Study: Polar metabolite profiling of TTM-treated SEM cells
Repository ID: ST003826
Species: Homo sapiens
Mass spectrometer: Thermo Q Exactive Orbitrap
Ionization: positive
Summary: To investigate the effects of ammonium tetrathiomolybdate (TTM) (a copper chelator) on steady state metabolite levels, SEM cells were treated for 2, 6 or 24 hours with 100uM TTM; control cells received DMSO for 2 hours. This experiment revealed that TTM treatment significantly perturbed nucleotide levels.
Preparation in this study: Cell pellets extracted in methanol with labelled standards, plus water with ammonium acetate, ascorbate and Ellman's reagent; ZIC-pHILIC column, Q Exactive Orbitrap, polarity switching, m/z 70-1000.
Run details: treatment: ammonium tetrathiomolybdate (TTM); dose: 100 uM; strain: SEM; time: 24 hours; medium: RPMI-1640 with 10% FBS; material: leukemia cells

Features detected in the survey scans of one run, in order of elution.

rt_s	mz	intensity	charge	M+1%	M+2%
353	256.130	1.4e5	-	-	-
353	163.076	1.1e5	-	-	-
353	134.069	1.0e5	-	-	-
354	278.105	4.6e5	-	-	-
354	158.068	3.9e5	-	-	-
354	462.363	3.4e5	-	-	-
354	292.114	2.4e5	-	-	-
354	260.094	1.7e5	-	-	-
355	576.006	6.2e5	1	23	-
355	109.064	4.6e5	-	-	-
355	155.069	3.9e5	-	-	-
355	318.139	1.9e5	-	-	-
355	183.113	1.7e5	-	-	-
355	190.050	1.4e5	-	-	-
355	123.100	9.2e4	-	-	-
356	361.142	1.3e5	-	-	-
356	343.114	1.2e5	-	-	-
356	198.113	1.1e5	-	-	-
357	180.033	3.0e5	-	-	-
357	133.032	2.8e5	-	-	-
357	182.093	2.5e5	-	-	-
357	242.103	2.2e5	-	-	-
357	158.191	1.6e5	-	-	-
357	140.045	1.5e5	-	-	-
357	160.097	1.5e5	-	-	-
357	90.092	1.3e5	-	-	-
357	165.051	9.8e4	-	-	-
358	129.105	5.3e5	-	-	-
358	166.108	2.3e5	-	-	-
358	192.107	1.4e5	-	-	-
358	551.011	1.4e5	-	-	-
358	384.297	1.3e5	-	-	-
358	536.167	1.3e5	-	-	-
358	336.312	1.2e5	-	-	-
358	358.143	1.2e5	-	-	-
358	154.087	1.2e5	-	-	-
358	278.248	1.1e5	-	-	-
359	203.095	8.0e5	-	-	-
359	120.062	4.5e5	-	-	-
359	307.077	3.3e5	-	-	-
359	203.116	2.9e5	-	-	-
359	546.008	1.4e5	-	-	-
359	157.072	9.6e4	-	-	-
359	368.426	9.3e4	-	-	-
359	512.417	9.2e4	-	-	-
361	120.061	4.7e5	-	-	-
361	203.111	4.1e5	-	-	-
362	237.197	4.6e5	-	-	-
362	172.072	3.2e5	-	-	-
362	237.087	2.9e5	-	-	-
362	281.081	2.7e5	-	-	-
362	116.107	1.5e5	-	-	-
362	468.905	1.4e5	-	-	-
362	358.114	1.2e5	-	-	-
363	204.101	6.7e5	-	-	-
363	120.069	3.6e5	-	-	-
363	517.043	3.3e5	-	-	-
363	277.137	2.3e5	-	-	-
363	211.089	1.9e5	-	-	-
363	643.084	1.9e5	-	-	-
363	526.433	1.7e5	-	-	-
363	151.087	1.3e5	-	-	-
363	90.547	8.2e4	-	-	-
364	134.118	2.4e5	-	-	-
364	270.109	1.4e5	-	-	-
365	229.099	6.1e5	-	-	-
365	122.070	4.7e5	-	-	-
365	550.007	4.3e5	-	-	-
365	246.114	3.0e5	-	-	-
365	182.191	1.8e5	-	-	-
365	297.109	1.6e5	-	-	-
365	220.130	1.3e5	-	-	-
365	143.088	1.2e5	-	-	-
365	101.060	1.2e5	-	-	-
365	127.051	1.1e5	-	-	-
366	263.070	3.1e5	-	-	-
366	536.167	1.4e5	-	-	-
366	659.044	1.4e5	-	-	-
366	84.064	1.1e5	-	-	-
366	348.130	1.0e5	-	-	-
366	365.208	9.5e4	-	-	-
368	260.113	6.8e5	1	15	-
368	349.142	4.7e5	-	-	-
368	121.063	2.9e5	-	-	-
368	218.176	2.4e5	-	-	-
368	240.099	2.2e5	-	-	-
368	653.983	1.5e5	-	-	-
368	348.146	1.2e5	-	-	-
368	320.098	1.1e5	-	-	-
369	224.056	1.3e5	-	-	-
370	102.052	6.1e5	-	-	-
370	236.113	3.6e5	-	-	-
370	811.979	1.9e5	-	-	-
370	449.339	1.2e5	-	-	-
370	143.076	1.1e5	-	-	-
370	145.086	1.1e5	-	-	-
371	185.165	1.7e5	-	-	-
371	120.085	1.5e5	-	-	-
371	368.265	1.1e5	-	-	-
371	368.426	1.1e5	-	-	-
371	277.201	9.1e4	-	-	-
372	159.070	3.3e5	-	-	-
372	159.083	3.1e5	-	-	-
372	420.958	2.7e5	-	-	-
372	141.061	2.3e5	-	-	-
372	190.050	1.3e5	-	-	-
373	216.098	2.5e5	-	-	-
373	294.055	1.1e5	-	-	-
373	304.151	9.9e4	-	-	-
373	160.097	9.6e4	-	-	-
374	164.082	2.0e5	-	-	-
374	136.022	1.9e5	-	-	-
374	102.061	1.6e5	-	-	-
374	220.118	1.2e5	-	-	-
374	496.941	1.0e5	-	-	-
374	420.320	1.0e5	-	-	-
374	358.114	9.5e4	-	-	-
376	160.074	4.2e5	-	-	-
376	120.071	3.9e5	-	-	-
376	459.977	1.7e5	-	-	-
376	112.051	1.7e5	-	-	-
376	435.940	1.7e5	-	-	-
376	830.909	1.6e5	-	-	-
376	210.077	1.4e5	-	-	-
376	185.073	1.4e5	-	-	-
376	274.275	1.3e5	-	-	-
376	237.054	1.2e5	-	-	-
377	101.071	2.6e5	-	-	-
377	316.114	1.0e5	-	-	-
378	159.070	3.8e5	-	-	-
378	142.064	3.2e5	-	-	-
378	141.071	2.4e5	-	-	-
378	175.108	1.2e5	-	-	-
378	154.087	9.7e4	-	-	-
379	419.966	5.4e5	-	-	-
379	218.086	2.2e5	-	-	-
379	408.370	1.5e5	-	-	-
379	204.135	1.1e5	-	-	-
379	242.078	1.0e5	-	-	-
379	300.202	9.9e4	-	-	-
379	226.160	8.2e4	-	-	-
379	164.144	7.7e4	-	-	-
380	383.219	1.1e5	-	-	-
380	137.108	8.0e4	-	-	-
381	331.003	8.2e4	-	-	-
381	379.995	7.9e4	-	-	-
382	445.384	1.0e5	-	-	-
382	123.081	8.0e4	-	-	-
384	302.017	1.5e5	-	-	-
384	118.066	1.0e5	-	-	-
384	186.089	9.5e4	-	-	-
384	192.107	9.3e4	-	-	-
384	360.363	8.8e4	-	-	-
385	434.937	8.4e5	-	-	-
385	184.109	7.1e5	-	-	-
385	244.093	5.6e5	-	-	-
385	630.051	4.7e5	1	27	-
385	128.144	1.2e5	-	-	-
385	449.339	1.1e5	-	-	-
385	240.143	1.0e5	-	-	-
385	314.066	9.7e4	-	-	-
385	211.181	9.2e4	-	-	-
385	292.084	9.0e4	-	-	-
385	456.037	8.8e4	-	-	-
386	247.129	8.4e5	-	-	-
386	250.052	3.3e5	-	-	-
386	852.891	3.2e5	1	39	28
386	181.029	1.7e5	-	-	-
386	436.933	1.5e5	-	-	-
386	256.176	1.5e5	-	-	-
386	100.076	1.2e5	-	-	-
388	170.093	5.8e5	-	-	-
388	152.057	1.0e5	-	-	-
388	202.108	9.5e4	-	-	-
388	169.171	9.2e4	-	-	-
389	424.365	1.1e5	-	-	-
392	178.123	3.2e5	-	-	-
392	289.056	3.0e5	-	-	-
392	211.108	1.6e5	-	-	-
392	351.140	1.6e5	-	-	-
392	331.154	9.8e4	-	-	-
393	118.123	6.6e5	-	-	-
393	305.135	5.1e5	-	-	-
393	457.305	3.3e5	-	-	-
393	263.158	3.0e5	-	-	-
393	116.046	2.0e5	-	-	-
393	206.108	1.2e5	-	-	-
393	109.076	1.0e5	-	-	-
394	455.034	4.1e5	-	-	-
394	165.052	3.4e5	-	-	-
395	436.144	7.8e5	1	23	-
395	203.140	4.4e5	-	-	-
395	441.272	3.0e5	-	-	-
395	243.061	2.1e5	-	-	-
395	440.945	2.1e5	-	-	-
395	337.054	1.8e5	-	-	-
395	395.997	1.1e5	-	-	-
396	357.130	2.1e5	-	-	-
396	273.072	1.6e5	-	-	-
396	290.135	1.6e5	-	-	-
396	223.108	1.1e5	-	-	-
398	262.129	8.0e5	-	-	-
398	286.140	3.9e5	-	-	-
398	130.050	3.8e5	-	-	-
398	257.077	3.4e5	-	-	-
398	653.106	2.0e5	-	-	-
398	380.120	1.6e5	-	-	-
398	317.099	1.4e5	-	-	-
398	338.193	1.4e5	-	-	-
398	281.114	1.0e5	-	-	-
399	180.066	9.1e5	-	-	-
399	286.104	6.5e5	-	-	-
399	172.025	6.0e5	-	-	-
399	355.115	4.5e5	-	-	-
399	283.093	3.7e5	-	-	-
399	354.083	2.2e5	-	-	-
399	176.140	2.2e5	-	-	-
399	210.101	2.0e5	-	-	-
399	140.071	1.9e5	-	-	-
399	270.062	1.8e5	-	-	-
399	254.114	1.6e5	-	-	-
399	168.012	1.6e5	-	-	-
399	182.045	1.5e5	-	-	-
399	316.151	1.5e5	-	-	-
399	273.131	1.4e5	-	-	-
399	244.130	1.4e5	-	-	-
399	122.060	1.3e5	-	-	-
400	228.087	8.3e5	-	-	-
400	271.093	6.6e5	-	-	-
400	311.088	5.3e5	-	-	-
400	385.125	4.2e5	-	-	-
400	214.083	3.2e5	-	-	-
400	268.093	2.6e5	-	-	-
400	275.077	2.2e5	-	-	-
400	352.125	1.9e5	-	-	-
400	293.197	1.7e5	-	-	-
400	390.104	1.3e5	-	-	-
400	410.131	1.3e5	-	-	-
400	358.125	1.3e5	-	-	-
400	274.104	1.2e5	-	-	-
401	267.098	3.8e5	-	-	-
401	128.071	3.2e5	-	-	-
401	315.072	3.1e5	-	-	-
401	108.045	2.4e5	-	-	-
401	244.101	2.1e5	-	-	-
401	300.120	2.1e5	-	-	-
401	205.119	2.0e5	-	-	-
401	295.093	1.9e5	-	-	-
401	269.077	1.6e5	-	-	-
401	406.136	1.3e5	-	-	-
402	142.098	8.0e5	-	-	-
402	143.046	7.6e5	-	-	-
402	136.040	7.1e5	-	-	-
402	166.062	4.9e5	-	-	-
402	240.087	3.5e5	-	-	-
402	424.146	3.1e5	-	-	-
402	224.056	2.1e5	-	-	-
402	354.104	2.1e5	-	-	-
402	113.035	2.0e5	-	-	-
402	248.094	1.6e5	-	-	-
402	386.109	1.5e5	-	-	-
402	342.082	1.5e5	-	-	-
402	416.120	1.4e5	-	-	-
403	127.051	8.7e5	-	-	-
403	305.088	5.4e5	-	-	-
403	367.006	4.9e5	-	-	-
403	200.092	3.6e5	-	-	-
403	316.115	3.5e5	-	-	-
403	223.072	2.4e5	-	-	-
403	241.094	2.3e5	-	-	-
403	265.083	1.7e5	-	-	-
403	363.141	1.6e5	-	-	-
403	252.087	1.6e5	-	-	-
403	445.385	1.5e5	-	-	-
403	208.082	1.5e5	-	-	-
403	330.130	1.4e5	-	-	-
403	327.070	1.4e5	-	-	-
403	388.125	1.4e5	-	-	-
403	109.076	1.4e5	-	-	-
404	195.038	8.1e5	-	-	-
404	285.109	8.0e5	-	-	-
404	241.083	7.1e5	-	-	-
404	190.108	6.6e5	-	-	-
404	195.077	5.8e5	-	-	-
404	248.113	5.5e5	-	-	-
404	140.127	4.9e5	-	-	-
404	197.093	4.6e5	-	-	-
404	158.045	4.2e5	-	-	-
404	258.109	2.5e5	-	-	-
404	277.104	2.5e5	-	-	-
404	266.078	2.5e5	-	-	-
404	312.093	2.4e5	-	-	-
404	148.097	1.9e5	-	-	-
404	258.061	1.9e5	-	-	-
404	560.000	1.9e5	-	-	-
404	360.093	1.8e5	-	-	-
404	197.056	1.7e5	-	-	-
404	330.082	1.6e5	-	-	-
404	348.093	1.6e5	-	-	-
404	345.082	1.6e5	-	-	-
404	384.093	1.6e5	-	-	-
404	96.045	1.6e5	-	-	-
404	346.125	1.6e5	-	-	-
404	341.099	1.5e5	-	-	-
404	238.083	1.4e5	-	-	-
404	211.012	1.4e5	-	-	-
404	340.104	1.3e5	-	-	-
404	297.193	1.2e5	-	-	-
404	371.110	1.2e5	-	-	-
404	291.130	1.2e5	-	-	-
404	360.130	1.1e5	-	-	-
406	121.040	9.2e5	-	-	-
406	90.092	7.6e5	-	-	-
406	134.082	3.0e5	-	-	-
406	350.145	2.1e5	-	-	-
406	366.140	1.9e5	-	-	-
406	158.058	1.6e5	-	-	-
406	282.060	1.5e5	-	-	-
406	244.191	1.4e5	-	-	-
406	372.093	1.2e5	-	-	-
406	453.184	1.2e5	-	-	-
407	190.083	1.6e5	-	-	-
408	118.050	1.7e5	-	-	-
409	322.125	5.2e5	-	-	-
409	396.087	4.3e5	-	-	-
409	326.072	1.4e5	-	-	-
409	218.086	1.4e5	-	-	-
409	256.176	1.2e5	-	-	-
410	213.124	3.0e5	-	-	-
410	166.098	2.3e5	-	-	-
410	536.167	1.8e5	-	-	-
410	270.109	1.8e5	-	-	-
410	324.130	1.6e5	-	-	-
410	434.130	1.5e5	-	-	-
410	235.072	1.5e5	-	-	-
410	279.119	1.3e5	-	-	-
410	380.338	1.3e5	-	-	-
411	215.114	3.9e5	-	-	-
411	262.112	2.6e5	-	-	-
411	228.099	2.5e5	-	-	-
411	120.070	1.8e5	-	-	-
411	304.151	1.8e5	-	-	-
411	306.100	1.6e5	-	-	-
413	72.081	7.5e5	-	-	-
413	194.067	3.5e5	-	-	-
413	164.144	3.0e5	-	-	-
413	85.029	2.9e5	-	-	-
413	172.109	2.8e5	-	-	-
413	117.114	2.8e5	-	-	-
413	179.043	2.3e5	-	-	-
413	347.146	2.1e5	-	-	-
413	321.130	2.1e5	-	-	-
413	123.097	1.7e5	-	-	-
413	89.108	1.7e5	-	-	-
413	136.061	1.6e5	-	-	-
413	314.135	1.6e5	-	-	-
413	321.110	1.5e5	-	-	-
413	422.131	1.4e5	-	-	-
413	424.365	1.2e5	-	-	-
413	294.055	1.2e5	-	-	-
414	272.088	6.8e5	-	-	-
414	251.186	5.9e5	-	-	-
414	256.093	5.0e5	-	-	-
414	444.381	4.4e5	-	-	-
414	103.039	4.3e5	-	-	-
414	285.120	3.8e5	-	-	-
414	238.129	3.3e5	-	-	-
414	138.092	2.6e5	-	-	-
414	349.142	2.6e5	-	-	-
414	361.077	2.1e5	-	-	-
414	120.062	2.1e5	-	-	-
414	122.070	1.9e5	-	-	-
414	120.061	1.9e5	-	-	-
414	186.124	1.9e5	-	-	-
414	276.120	1.8e5	-	-	-
414	170.118	1.8e5	-	-	-
414	381.152	1.6e5	-	-	-
414	378.104	1.6e5	-	-	-
414	290.124	1.5e5	-	-	-
414	300.072	1.3e5	-	-	-
414	367.095	1.3e5	-	-	-
414	233.077	1.2e5	-	-	-
414	358.125	1.2e5	-	-	-
414	170.082	1.0e5	-	-	-
415	128.035	6.7e5	-	-	-
415	156.139	2.5e5	-	-	-
415	216.051	2.1e5	-	-	-
415	172.080	1.5e5	-	-	-
415	382.135	1.3e5	-	-	-
415	265.082	1.3e5	-	-	-
415	329.099	1.3e5	-	-	-
415	154.134	1.2e5	-	-	-
415	99.056	9.8e4	-	-	-
416	260.114	8.0e5	-	-	-
416	299.119	7.0e5	-	-	-
416	210.077	3.8e5	-	-	-
416	229.119	1.8e5	-	-	-
416	193.061	1.6e5	-	-	-
416	187.080	1.4e5	-	-	-
416	331.065	1.4e5	-	-	-
